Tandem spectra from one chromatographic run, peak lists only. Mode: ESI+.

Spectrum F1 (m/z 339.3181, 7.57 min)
mz,intensity
105.032,11
109.099,6
124.082,5
131.086,6
139.110,5
163.073,12
167.143,5
174.966,5
177.159,9
181.158,5
195.018,6
198.017,5
203.142,6
208.140,5
251.238,5
257.247,5
258.251,6
265.253,9
266.200,5
289.286,5
303.302,8
337.102,100

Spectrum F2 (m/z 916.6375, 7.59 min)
mz,intensity
133.089,6
247.928,9
250.909,9
256.968,6
309.277,100
310.280,22
311.286,8
319.931,7
321.931,12
431.951,8
433.942,10
453.946,10
454.931,13
543.950,6
545.956,6
565.960,23
566.945,7
657.976,6
677.976,33
789.985,43
899.626,14
900.636,9

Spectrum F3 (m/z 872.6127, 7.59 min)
mz,intensity
107.084,3
109.097,3
133.086,2
177.107,4
209.062,3
215.133,3
221.135,2
248.250,3
291.271,3
307.263,3
309.278,100
310.281,15
311.282,3
353.305,6
397.329,3
412.233,2
441.349,3
595.323,4
855.602,9
856.599,5
870.639,3
870.974,3

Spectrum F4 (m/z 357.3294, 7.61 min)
mz,intensity
105.033,60
109.100,24
125.097,26
139.111,33
149.131,25
153.127,34
157.121,24
163.074,100
163.147,31
171.137,27
177.164,29
181.158,26
191.179,23
195.174,25
209.191,46
219.209,30
237.220,30
251.231,27
303.302,65
304.307,33
321.314,100
322.322,39

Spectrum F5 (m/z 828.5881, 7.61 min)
mz,intensity
109.026,2
121.099,3
133.084,3
199.163,3
265.901,2
309.278,100
310.281,20
311.286,4
337.903,3
353.301,3
354.212,2
427.352,3
581.925,3
811.576,9
812.581,7
813.597,2
825.974,9

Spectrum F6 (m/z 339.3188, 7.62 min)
mz,intensity
115.074,3
125.095,9
125.129,3
135.114,3
139.110,4
143.104,4
149.132,7
153.127,5
163.144,4
167.140,5
177.162,4
181.158,5
205.194,4
209.188,4
213.184,4
223.204,4
239.238,3
257.247,7
303.303,11
304.303,4
321.314,16
337.103,100

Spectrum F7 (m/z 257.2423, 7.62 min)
mz,intensity
97.062,6
101.060,9
103.074,16
109.098,9
111.079,5
117.091,12
121.099,6
131.108,8
135.113,9
139.112,5
140.111,6
146.119,6
150.134,6
159.136,6
163.072,10
164.146,7
167.141,9
181.161,5
187.166,6
201.183,9
237.220,6
257.246,100

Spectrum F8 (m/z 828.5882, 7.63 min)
mz,intensity
97.100,3
121.100,5
130.072,3
133.085,4
149.017,3
173.148,4
177.108,4
309.277,100
310.280,24
311.288,3
325.121,3
333.245,4
337.892,5
339.894,3
485.392,3
495.320,4
551.304,4
579.926,3
640.532,3
811.573,9
812.588,6
825.964,10

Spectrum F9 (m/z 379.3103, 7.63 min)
mz,intensity
105.064,24
123.076,23
125.016,21
125.094,21
127.072,21
132.098,24
137.124,21
139.151,25
151.095,27
179.089,24
191.178,50
213.161,24
249.184,38
263.195,23
313.200,30
331.212,74
337.101,23
337.228,43
338.244,45
349.227,34
361.309,100
377.293,30

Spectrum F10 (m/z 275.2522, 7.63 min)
mz,intensity
103.075,5
109.103,3
117.094,3
118.075,3
125.095,3
131.109,3
135.116,5
139.112,6
145.123,6
149.130,6
153.127,3
154.133,4
159.141,3
163.152,3
173.154,3
177.148,3
199.172,4
201.183,4
202.189,3
257.245,100
258.251,20
259.255,5

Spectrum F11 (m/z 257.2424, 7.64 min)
mz,intensity
97.063,24
101.060,25
103.074,100
109.101,38
111.080,22
117.089,44
121.100,31
125.096,45
129.089,23
131.104,33
135.114,27
139.113,29
149.132,37
153.126,29
159.137,36
163.148,39
173.152,44
177.164,29
181.156,29
187.169,45
201.184,24
237.219,30

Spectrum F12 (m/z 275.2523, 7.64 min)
mz,intensity
95.083,4
97.065,3
101.059,3
107.085,3
117.088,3
121.103,3
131.106,3
135.115,3
145.121,9
147.084,4
149.121,4
159.136,6
171.135,3
187.169,12
195.170,5
221.056,3
233.210,4
237.219,3
257.246,100
258.249,25
259.250,4
275.255,32

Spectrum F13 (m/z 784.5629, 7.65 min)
mz,intensity
97.100,2
109.099,4
149.097,3
177.109,6
259.175,2
265.172,3
273.249,3
291.267,5
309.277,100
310.280,17
353.210,3
365.137,3
441.347,3
494.396,2
679.504,3
767.552,22
768.550,8
769.559,4
779.411,3
781.465,5
782.482,3
782.574,3

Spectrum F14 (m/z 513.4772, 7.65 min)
mz,intensity
103.075,9
105.068,8
109.100,8
123.041,7
123.114,8
137.131,21
139.146,7
157.159,9
165.162,7
177.088,7
221.226,7
239.235,100
240.240,23
257.246,69
258.249,22
275.255,23
276.263,11
329.208,8
471.343,6
475.315,9
510.347,14
511.349,19

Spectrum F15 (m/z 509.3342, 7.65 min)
mz,intensity
95.083,21
97.110,21
121.099,17
137.132,25
177.089,22
213.169,25
213.227,18
221.236,17
239.234,100
251.058,20
257.243,48
258.762,18
275.260,37
283.177,29
299.258,18
449.388,17
455.312,23
467.310,31
471.349,25
493.399,25
506.357,21
507.358,29

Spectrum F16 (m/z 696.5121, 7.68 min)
mz,intensity
77.915,2
95.114,3
100.077,2
105.104,2
121.146,2
141.028,2
151.118,2
151.158,2
160.089,2
221.218,2
241.272,2
266.332,2
281.233,2
309.375,100
310.377,19
337.213,4
421.172,3
673.447,2
679.714,32
680.716,10
681.651,2
694.682,2

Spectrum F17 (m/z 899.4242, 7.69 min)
mz,intensity
105.067,18
111.077,14
123.082,5
130.098,5
177.146,100
178.150,14
195.164,5
201.177,8
240.134,5
255.240,8
377.314,64
378.318,17
509.505,5
577.481,51
578.491,16
579.496,9
595.488,5
705.571,8
706.582,5
723.581,5
777.649,17
778.655,6

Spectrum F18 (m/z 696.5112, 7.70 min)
mz,intensity
95.081,7
133.087,7
163.070,6
175.093,7
178.118,8
221.136,8
236.987,6
255.158,6
276.152,6
283.161,6
307.231,7
308.766,7
309.275,100
310.283,32
351.277,6
367.159,8
419.278,7
554.369,6
637.432,6
679.498,12
680.505,16
693.429,9

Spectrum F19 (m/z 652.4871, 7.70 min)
mz,intensity
109.103,5
111.116,10
124.124,6
133.088,8
139.075,6
157.049,5
177.110,5
211.093,5
234.159,5
309.276,100
310.281,28
311.279,8
314.674,7
334.876,5
337.103,59
338.106,18
339.111,9
339.278,5
469.696,5
517.353,6
635.474,27
636.476,15

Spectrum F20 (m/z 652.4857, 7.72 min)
mz,intensity
97.069,3
97.104,3
109.103,3
133.086,5
177.111,4
215.180,4
239.147,3
243.099,4
309.277,100
310.279,21
311.285,5
314.276,4
335.303,4
337.104,60
338.108,14
355.069,4
415.230,6
430.255,4
572.818,4
635.472,15
636.475,17
637.485,9

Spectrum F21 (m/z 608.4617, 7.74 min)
mz,intensity
133.090,6
145.101,6
149.097,6
177.107,8
183.114,6
191.137,6
255.230,6
277.214,8
279.235,6
295.187,9
295.227,23
309.276,100
310.282,34
311.285,8
323.259,7
327.225,9
395.361,12
515.378,6
591.445,42
592.444,19
605.392,10
605.431,8

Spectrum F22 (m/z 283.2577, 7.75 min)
mz,intensity
107.085,22
109.100,14
111.080,17
111.116,25
121.101,19
125.096,32
129.091,17
135.116,50
137.131,16
139.110,26
149.131,29
153.127,30
163.148,38
167.143,21
177.162,33
181.157,20
191.177,24
195.174,18
205.193,13
209.190,16
247.241,100
265.250,55

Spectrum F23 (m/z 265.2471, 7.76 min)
mz,intensity
95.087,15
111.064,15
111.080,15
111.115,18
121.099,52
123.117,21
135.116,21
139.108,18
149.131,22
151.147,29
155.141,15
163.146,18
165.162,17
177.163,14
191.179,18
200.132,18
205.196,19
247.240,100
248.245,22
248.309,16
251.143,14
263.116,13

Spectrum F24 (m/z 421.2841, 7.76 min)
mz,intensity
111.045,51
117.068,47
121.097,43
125.120,45
139.120,53
158.107,45
167.109,45
169.974,49
171.136,77
172.111,43
179.189,43
195.121,70
199.034,55
247.145,47
251.043,100
341.178,57
357.192,77
383.325,81
400.334,45
401.301,45
406.330,79
419.276,62

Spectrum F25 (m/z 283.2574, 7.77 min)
mz,intensity
95.084,18
107.084,17
109.099,16
111.080,22
115.076,22
121.100,25
125.094,26
135.115,34
136.118,17
139.111,31
149.132,40
153.125,25
163.146,35
167.141,21
177.162,18
181.157,19
191.177,27
195.174,15
205.195,17
247.240,100
248.243,28
265.251,48

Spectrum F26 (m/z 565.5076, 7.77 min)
mz,intensity
97.099,5
111.116,8
135.114,8
143.105,6
167.141,6
171.136,7
185.150,8
195.171,5
199.167,10
213.182,8
227.200,8
247.241,18
265.251,100
266.253,12
267.258,5
283.263,52
284.263,8
309.277,9
529.495,21
547.507,9
548.510,7
563.393,10

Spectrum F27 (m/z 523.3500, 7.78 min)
mz,intensity
133.101,27
134.087,15
135.114,15
160.078,16
189.010,15
191.115,15
195.138,16
207.905,15
211.067,16
239.147,27
261.185,16
295.227,15
309.277,100
310.281,22
332.798,15
363.018,15
376.749,16
406.247,15
479.396,20
503.390,18
521.215,23
521.346,39

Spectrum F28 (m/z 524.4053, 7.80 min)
mz,intensity
105.071,25
109.065,24
137.131,25
177.108,24
195.146,39
225.052,27
229.075,27
235.072,28
241.245,31
259.159,29
261.038,25
283.179,24
425.337,24
453.156,27
467.329,25
479.393,100
508.442,24
509.432,25
519.009,28
521.345,64
522.366,37
524.409,80

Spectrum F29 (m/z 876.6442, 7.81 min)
mz,intensity
123.081,63
127.146,46
133.092,42
175.132,42
177.116,41
204.095,42
261.144,37
273.177,42
309.245,41
314.977,37
337.103,59
365.137,49
409.054,39
437.325,81
475.318,37
523.357,75
591.019,44
846.568,42
859.441,41
859.648,100
860.633,41
873.648,59

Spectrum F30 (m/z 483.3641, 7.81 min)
mz,intensity
105.066,44
109.068,67
116.974,42
130.999,50
141.114,50
142.109,44
177.129,48
187.091,46
188.153,42
189.108,44
207.171,44
221.135,42
222.224,44
239.159,50
301.287,46
313.117,46
333.299,42
343.204,50
362.174,48
465.390,56
481.310,92
481.358,100

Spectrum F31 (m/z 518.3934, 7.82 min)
mz,intensity
120.090,9
123.082,18
142.074,10
143.014,15
171.099,16
177.092,9
227.125,91
229.123,9
243.121,32
245.137,47
246.136,12
309.274,12
313.270,76
314.274,26
414.391,9
421.312,9
451.093,9
481.349,64
482.351,25
483.363,100
484.372,31
518.395,21

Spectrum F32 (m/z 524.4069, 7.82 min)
mz,intensity
105.068,16
107.088,15
177.109,33
219.203,15
225.153,17
250.904,15
284.179,15
305.286,18
311.171,16
315.292,26
479.392,26
484.333,15
488.455,16
489.356,15
500.093,15
502.849,16
504.406,15
507.419,21
509.428,18
521.346,100
522.223,19
522.349,40

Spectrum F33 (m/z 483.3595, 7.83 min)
mz,intensity
95.086,18
98.103,17
107.086,25
123.118,31
125.095,42
141.112,23
171.102,42
189.111,47
227.128,100
228.130,37
239.148,21
239.237,48
269.283,19
286.287,22
435.373,23
435.421,18
436.376,44
445.367,21
467.377,33
480.389,37
481.352,20
481.376,41

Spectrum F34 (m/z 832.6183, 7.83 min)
mz,intensity
95.085,34
109.059,31
133.083,38
247.095,31
335.178,34
339.326,31
366.143,32
397.372,34
430.346,31
435.720,38
459.326,32
483.352,54
483.384,35
491.328,38
500.258,32
521.341,35
523.359,100
667.571,31
815.607,38
816.616,66
816.919,31
828.529,45

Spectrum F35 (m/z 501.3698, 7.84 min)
mz,intensity
105.034,5
125.092,7
142.116,5
172.101,5
175.156,5
196.108,5
198.992,5
219.144,5
227.126,59
228.132,12
239.239,7
245.136,18
246.145,8
313.272,45
314.274,6
348.269,5
431.444,6
483.367,100
484.368,33
485.323,5
485.366,9
499.374,8

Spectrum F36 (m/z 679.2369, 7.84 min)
mz,intensity
108.088,9
109.101,9
121.101,7
150.016,10
161.099,8
199.130,8
215.124,7
233.098,7
284.296,7
311.224,7
337.101,72
338.104,21
338.232,9
339.121,10
341.236,7
351.240,11
365.134,100
366.136,23
634.403,8
645.423,8
661.421,8
663.376,7

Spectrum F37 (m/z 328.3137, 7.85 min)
mz,intensity
105.066,24
107.083,36
125.091,19
135.118,24
139.147,16
142.118,22
149.059,33
151.143,16
195.214,17
240.233,19
258.225,15
263.898,18
267.267,26
275.272,32
282.001,15
285.277,48
293.282,34
303.284,28
310.309,100
311.311,38
312.298,19
326.378,22

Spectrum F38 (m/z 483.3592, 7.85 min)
mz,intensity
109.090,31
125.099,28
133.083,30
171.104,51
189.112,48
192.180,38
205.159,28
223.076,28
227.122,100
228.131,30
266.109,37
285.181,31
367.250,31
403.903,39
441.291,31
445.375,63
448.390,34
465.371,46
480.255,31
480.380,61
481.368,51
481.406,30

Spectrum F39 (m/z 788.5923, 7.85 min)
mz,intensity
95.089,41
133.081,41
137.131,32
155.181,43
184.068,32
221.134,37
237.042,32
248.228,34
317.218,38
337.104,41
365.131,74
366.138,41
445.301,43
446.302,40
475.336,46
477.319,34
547.383,34
631.212,35
688.423,35
771.583,100
772.590,59
773.586,49

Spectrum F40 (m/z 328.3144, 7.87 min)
mz,intensity
95.086,28
97.100,37
100.075,25
105.030,23
107.050,24
123.116,27
125.100,27
135.113,31
149.057,51
170.150,30
193.193,24
209.116,26
211.168,24
226.215,31
254.282,23
261.105,23
285.278,36
287.284,25
293.232,24
293.280,32
303.291,36
310.308,100

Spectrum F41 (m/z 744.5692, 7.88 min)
mz,intensity
133.030,16
133.086,14
149.063,14
161.119,19
177.110,30
178.165,14
221.145,15
237.113,14
287.105,14
295.182,13
357.331,26
365.137,21
394.322,13
468.331,14
523.070,14
703.349,16
713.472,14
727.557,100
727.642,15
728.556,24
741.490,27
742.511,17

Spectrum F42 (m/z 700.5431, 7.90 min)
mz,intensity
114.137,13
133.087,30
135.111,14
143.082,14
161.980,14
163.074,36
177.112,23
269.296,14
287.088,14
291.192,13
315.327,13
337.103,68
338.106,23
357.333,18
415.250,17
459.277,27
507.422,14
668.434,14
683.526,100
684.532,42
685.540,18
698.476,15

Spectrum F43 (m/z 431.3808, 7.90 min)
mz,intensity
105.068,8
133.103,8
137.096,10
145.099,8
147.117,11
149.126,9
152.125,11
167.035,9
196.122,8
211.096,9
242.194,10
271.238,8
281.113,9
301.197,8
301.254,9
395.366,27
412.349,9
413.378,100
414.380,32
415.387,9
429.332,12
431.378,13

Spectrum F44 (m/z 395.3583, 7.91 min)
mz,intensity
109.097,30
131.085,99
139.148,32
144.093,68
145.099,81
147.118,30
149.125,30
151.144,31
154.076,31
159.118,100
171.049,41
187.148,49
189.162,36
201.160,38
213.162,57
219.212,31
245.220,34
257.223,55
289.265,31
311.270,49
325.289,55
392.985,32

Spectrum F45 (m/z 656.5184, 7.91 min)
mz,intensity
107.087,16
132.100,18
133.085,17
138.057,16
171.114,17
244.163,17
254.148,15
265.146,19
265.175,17
285.205,17
295.227,28
297.252,15
321.275,17
357.331,25
386.239,17
412.248,19
415.249,25
438.351,22
571.367,17
613.383,17
639.503,100
640.507,70

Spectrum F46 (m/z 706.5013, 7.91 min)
mz,intensity
105.032,8
177.047,7
213.149,7
231.020,7
277.213,7
287.193,7
337.095,7
365.134,100
366.139,31
430.086,7
431.225,12
484.329,8
499.439,10
541.479,7
542.429,17
543.454,10
571.401,10
621.395,7
687.646,8
703.499,8
703.573,12
706.511,25

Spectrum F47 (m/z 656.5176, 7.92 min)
mz,intensity
123.045,8
127.148,8
133.087,13
139.110,7
141.111,15
177.112,20
221.137,11
313.318,12
335.138,7
340.207,7
353.210,15
357.332,13
358.346,8
395.371,8
415.252,16
416.261,8
633.302,7
639.499,100
640.507,36
641.506,10
653.513,8
654.441,8

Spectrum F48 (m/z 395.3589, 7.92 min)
mz,intensity
91.054,23
95.083,28
105.069,50
107.086,24
137.131,25
145.100,47
147.125,27
151.095,29
159.115,100
173.133,25
187.149,34
195.118,28
201.166,24
213.163,29
215.174,24
285.249,30
289.291,24
311.271,23
325.286,24
375.324,38
376.228,25
393.339,24

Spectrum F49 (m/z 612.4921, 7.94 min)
mz,intensity
133.083,22
221.137,19
223.150,9
225.258,11
227.160,8
313.308,9
314.307,17
328.211,9
352.758,9
357.334,9
371.226,17
372.235,20
395.364,17
413.375,10
414.381,14
433.296,9
570.446,9
575.395,9
595.475,100
596.477,45
596.556,9
609.403,10

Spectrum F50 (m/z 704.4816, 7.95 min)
mz,intensity
123.043,7
139.068,14
173.120,8
177.164,7
201.042,7
215.189,7
219.983,7
241.100,7
279.223,7
337.102,12
365.132,48
366.138,28
455.325,7
540.462,100
541.462,35
542.218,7
542.442,51
543.445,12
544.448,9
605.295,8
701.398,8
702.511,33

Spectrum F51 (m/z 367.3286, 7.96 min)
mz,intensity
105.070,7
111.115,5
131.084,7
133.100,12
145.101,14
147.116,9
148.121,5
157.101,6
159.116,16
163.147,5
173.131,6
187.147,7
213.162,6
219.208,4
227.181,6
241.191,8
247.242,9
256.212,4
259.241,4
273.257,5
287.272,5
365.135,100

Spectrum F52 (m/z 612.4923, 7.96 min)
mz,intensity
97.100,16
109.061,18
109.100,17
119.083,17
133.085,19
163.162,18
177.110,21
221.136,26
265.167,18
313.310,31
371.231,19
381.365,22
390.212,18
395.366,19
413.380,37
414.378,26
551.448,22
579.461,23
593.414,25
595.475,100
596.482,75
610.435,22

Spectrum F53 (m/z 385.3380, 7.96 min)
mz,intensity
105.068,9
117.068,10
119.084,13
125.134,7
141.071,7
143.059,9
145.101,11
159.116,37
161.132,16
199.143,13
199.197,7
202.166,11
205.194,8
229.190,8
233.226,15
255.207,11
271.201,10
325.285,14
326.295,10
367.334,100
368.334,31
383.329,12

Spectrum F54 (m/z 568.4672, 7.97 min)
mz,intensity
99.119,6
133.085,14
177.109,20
178.116,6
183.208,10
185.947,5
269.279,8
313.306,11
325.311,6
327.199,29
333.259,5
357.334,11
358.335,9
371.377,6
470.851,5
508.422,7
531.430,6
536.962,5
551.450,100
552.449,41
553.457,12
554.428,5

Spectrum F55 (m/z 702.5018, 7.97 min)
mz,intensity
110.058,10
139.078,9
140.066,8
163.072,9
174.110,8
234.177,9
332.229,8
337.106,29
338.103,18
355.066,8
365.136,31
377.336,11
408.383,10
520.319,8
522.453,9
540.463,100
541.463,32
543.444,15
571.473,8
669.458,9
683.515,10
700.505,10

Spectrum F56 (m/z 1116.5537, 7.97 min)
mz,intensity
105.033,29
111.043,33
112.049,10
123.045,18
177.091,100
201.112,19
265.143,14
377.194,75
378.204,16
401.220,12
545.230,10
577.295,12
599.286,23
600.294,11
677.357,18
745.338,37
746.345,12
799.383,12
800.391,13
905.476,10
999.495,13
1114.800,10

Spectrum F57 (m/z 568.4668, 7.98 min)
mz,intensity
127.148,4
133.085,17
141.163,6
161.121,3
177.110,17
225.259,4
239.141,9
270.276,4
309.186,3
313.306,10
314.314,5
327.200,27
328.207,3
357.335,3
358.333,4
413.371,4
463.397,3
507.417,6
537.005,5
551.450,100
552.453,25
553.455,12

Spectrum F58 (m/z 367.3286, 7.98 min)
mz,intensity
105.068,3
107.087,4
109.102,4
121.103,4
130.077,2
137.136,3
139.148,3
145.102,4
147.115,4
157.097,3
159.115,6
160.121,4
187.148,3
199.149,6
213.165,3
235.234,2
241.193,6
243.098,5
247.239,5
255.208,4
364.913,3
365.134,100

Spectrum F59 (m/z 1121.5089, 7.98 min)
mz,intensity
159.114,8
177.089,28
178.093,9
255.157,7
309.319,7
508.339,8
545.221,10
546.239,7
599.282,12
600.281,14
659.510,8
745.347,28
746.344,13
799.385,14
968.566,8
999.486,13
1039.048,7
1117.570,27
1117.782,10
1118.602,11
1119.571,7
1121.526,100

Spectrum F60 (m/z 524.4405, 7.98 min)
mz,intensity
119.090,8
133.084,24
137.092,8
177.111,33
191.175,8
221.136,12
225.254,10
255.050,8
265.162,10
277.210,11
283.174,21
313.309,21
357.332,10
420.393,8
455.385,7
463.396,13
463.824,9
479.401,9
507.424,100
508.426,54
509.426,10
521.210,11

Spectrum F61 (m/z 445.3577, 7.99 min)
mz,intensity
91.052,36
93.069,25
97.096,23
105.066,41
106.049,41
109.101,32
121.101,41
145.103,39
159.114,25
173.096,26
179.085,23
179.175,32
233.235,23
247.242,32
269.178,32
273.185,37
287.202,66
299.296,24
331.306,26
409.345,53
427.352,100
428.355,68

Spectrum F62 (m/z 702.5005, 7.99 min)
mz,intensity
126.090,17
156.101,9
191.984,9
223.132,9
228.134,9
248.099,9
253.145,9
255.208,9
271.051,9
310.884,12
337.099,25
338.106,10
365.133,35
443.310,9
467.372,9
471.334,9
522.451,16
523.452,18
540.460,100
541.464,24
684.503,11
700.526,18

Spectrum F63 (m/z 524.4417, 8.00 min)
mz,intensity
117.090,4
133.085,16
177.111,11
221.136,7
225.259,4
239.151,4
265.165,3
269.282,3
283.173,41
284.175,6
285.180,5
295.227,4
313.307,13
375.338,3
419.369,4
463.392,4
507.423,100
507.504,4
508.426,39
509.427,9
510.432,3
521.337,5

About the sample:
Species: Homo sapiens
Mass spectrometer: maXis
Preparation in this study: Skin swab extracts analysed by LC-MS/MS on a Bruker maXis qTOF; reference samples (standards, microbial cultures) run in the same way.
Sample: material: skin swab
Project: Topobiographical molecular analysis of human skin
